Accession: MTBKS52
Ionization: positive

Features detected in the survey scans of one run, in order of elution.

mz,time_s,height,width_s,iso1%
111.990,307,1.8e1,7,-
102.027,307,7.1e0,5,-
140.962,307,5.1e0,5,-
145.963,307,9.1e0,5,-
110.023,308,1.7e1,17,-
159.976,308,9.1e0,4,-
155.004,308,3.2e1,4,-
184.000,308,5.1e0,3,-
102.016,309,4.1e0,7,-
169.990,310,1.5e1,3,-
825.154,310,6.1e0,3,-
126.965,310,4.1e0,4,-
149.957,311,5.1e0,5,-
145.932,312,7.3e0,6,-
156.015,312,7.1e0,3,-
341.146,312,4.1e0,4,-
186.966,313,3.5e1,6,-
449.111,313,6.0e0,3,-
102.096,314,2.5e1,10,-
354.107,314,2.5e1,4,-
142.963,314,8.3e0,3,-
105.037,314,1.5e1,4,-
102.508,314,5.1e0,3,-
149.950,314,5.1e0,5,-
105.042,315,1.5e1,5,-
892.199,315,1.1e1,5,-
169.978,315,9.1e0,4,-
208.949,315,5.1e0,5,-
155.005,317,3.8e1,7,-
185.993,317,1.5e1,4,-
111.989,317,1.4e1,4,-
145.971,317,4.9e0,5,-
331.096,317,4.1e1,4,-
589.092,317,2.3e1,4,-
757.203,317,1.6e1,3,-
493.919,317,7.8e0,4,-
128.956,318,3.8e1,6,-
495.374,318,1.7e1,4,-
831.222,318,1.0e1,3,-
522.261,318,2.1e1,6,-
999.253,318,9.1e0,2,-
114.969,318,8.1e0,4,-
201.019,319,2.5e1,8,-
112.022,319,1.9e1,16,-
115.971,319,1.6e1,5,-
155.002,320,3.6e1,4,-
100.013,320,6.1e0,7,-
133.104,321,2.7e1,3,-
185.987,321,1.6e1,5,-
195.148,322,2.6e1,3,-
130.010,322,5.4e0,7,-
100.513,323,1.5e1,15,-
130.014,323,7.1e0,10,-
155.007,324,4.1e1,4,-
771.227,324,1.2e1,7,-
121.124,324,5.1e0,6,-
153.141,324,4.1e0,3,-
128.959,325,3.9e1,9,-
142.966,325,1.2e1,7,-
110.023,325,2.1e1,21,-
169.978,325,1.4e1,5,-
149.030,326,9.8e0,6,-
391.310,326,7.1e0,4,-
112.958,326,4.9e0,5,-
241.898,327,1.1e1,5,-
156.976,327,6.1e0,7,-
719.229,327,3.1e1,4,-
149.958,327,7.1e0,5,-
124.963,327,4.1e0,5,-
114.972,328,8.1e0,5,-
125.968,328,5.1e0,4,-
143.965,329,8.1e0,4,-
112.019,329,2.1e1,12,-
128.959,330,4.2e1,4,-
102.096,330,2.9e1,25,-
112.519,330,4.1e0,5,-
155.977,330,3.6e0,4,-
745.204,331,3.3e1,4,-
201.016,331,2.5e1,10,-
169.990,331,1.3e1,3,-
143.965,331,8.1e0,4,-
151.967,331,3.0e0,3,-
119.052,332,5.7e0,2,-
714.211,332,6.1e0,4,-
111.517,332,4.1e0,6,-
169.982,333,1.2e1,6,-
113.020,333,5.1e0,7,-
786.213,333,4.5e0,3,-
801.240,333,2.0e1,3,-
182.986,334,2.8e1,7,-
149.955,334,9.1e0,2,-
111.524,334,1.0e1,8,-
100.015,334,3.1e0,5,-
186.964,335,2.7e1,4,-
140.997,335,5.1e0,6,-
183.985,335,5.0e0,3,-
179.072,335,4.1e0,4,-
131.983,335,4.1e0,3,-
595.319,336,7.7e0,2,-
155.006,336,3.7e1,11,-
139.034,337,4.1e0,4,-
145.957,337,7.1e0,6,-
115.973,338,1.2e1,5,-
155.001,338,3.1e1,4,-
599.317,338,2.3e1,3,-
144.986,338,5.1e0,5,-
829.182,338,4.1e0,3,-
111.985,339,2.0e1,7,-
563.306,339,1.2e1,3,-
772.274,339,3.7e0,3,-
186.961,340,2.5e1,7,-
803.244,340,1.6e1,5,-
142.965,340,9.2e0,7,-
149.953,340,7.6e0,5,-
102.036,340,6.1e0,4,-
802.227,340,4.1e1,5,-
139.969,340,1.8e1,5,-
143.960,341,7.1e0,5,-
117.971,341,5.1e0,5,-
201.019,342,2.6e1,3,-
171.152,342,4.1e0,4,-
112.021,343,2.5e1,23,-
100.513,343,1.7e1,5,-
113.019,343,6.1e0,7,-
185.992,344,2.2e1,4,-
193.941,344,4.1e0,6,-
182.991,345,2.5e1,8,-
207.165,345,7.1e0,4,-
110.020,345,1.3e1,7,-
100.510,346,1.2e1,5,-
201.013,346,2.7e1,6,-
184.989,346,1.0e1,5,-
115.970,347,1.6e1,9,-
107.070,347,5.1e0,5,-
413.052,347,1.3e1,5,-
309.240,347,1.0e1,3,-
100.016,347,8.1e0,3,-
155.975,347,3.6e0,5,-
111.986,348,2.1e1,6,-
117.963,348,6.1e0,3,-
182.988,348,2.5e1,4,-
185.990,349,1.5e1,4,-
117.963,349,6.1e0,3,-
156.010,349,6.1e0,6,-
110.024,349,1.5e1,5,-
102.036,350,5.4e0,8,-
100.513,350,1.3e1,3,-
126.966,350,6.1e0,3,-
139.965,351,1.3e1,8,-
137.993,351,4.9e0,4,-
391.278,352,4.1e0,6,-
108.964,352,3.0e0,3,-
143.960,353,8.6e0,4,-
121.031,354,1.0e1,5,-
102.509,354,5.1e0,5,-
107.072,355,5.1e0,5,-
831.266,355,9.1e0,4,-
165.990,355,6.1e0,5,-
689.220,356,8.1e0,2,-
114.974,356,1.1e1,3,-
156.970,356,9.1e0,5,-
185.990,357,2.2e1,7,-
130.020,357,4.1e0,5,-
186.970,357,3.4e1,6,-
159.977,357,1.1e1,8,-
1705.226,357,9.1e0,5,-
112.523,357,6.1e0,2,-
182.995,358,2.7e1,8,-
186.965,359,2.8e1,6,-
145.942,359,1.3e1,3,-
112.512,359,4.1e0,4,-
115.969,361,1.7e1,8,-
147.969,361,6.1e0,4,-
112.959,362,1.1e1,4,-
699.198,362,3.6e1,5,53
102.013,362,6.1e0,4,-
111.993,363,1.2e1,4,-
632.230,363,3.0e0,5,-
130.972,363,4.2e1,29,-
102.018,363,5.6e0,8,-
112.987,363,4.1e0,6,-
140.993,364,6.1e0,7,-
107.072,364,5.1e0,8,-
112.961,365,9.1e0,7,-
102.096,365,3.0e1,29,-
114.976,365,1.1e1,3,-
660.184,365,4.1e0,7,-
111.524,366,8.1e0,3,-
147.968,366,5.1e0,5,-
137.990,366,4.1e0,4,-
689.219,367,3.0e1,4,-
112.022,367,2.5e1,7,-
139.967,367,1.1e1,8,-
236.957,367,9.1e0,4,-
629.157,367,8.1e0,3,-
186.966,368,3.3e1,7,-
241.895,368,1.7e1,5,-
130.974,369,4.1e1,13,-
115.970,371,1.8e1,16,-
313.919,371,5.1e0,3,-
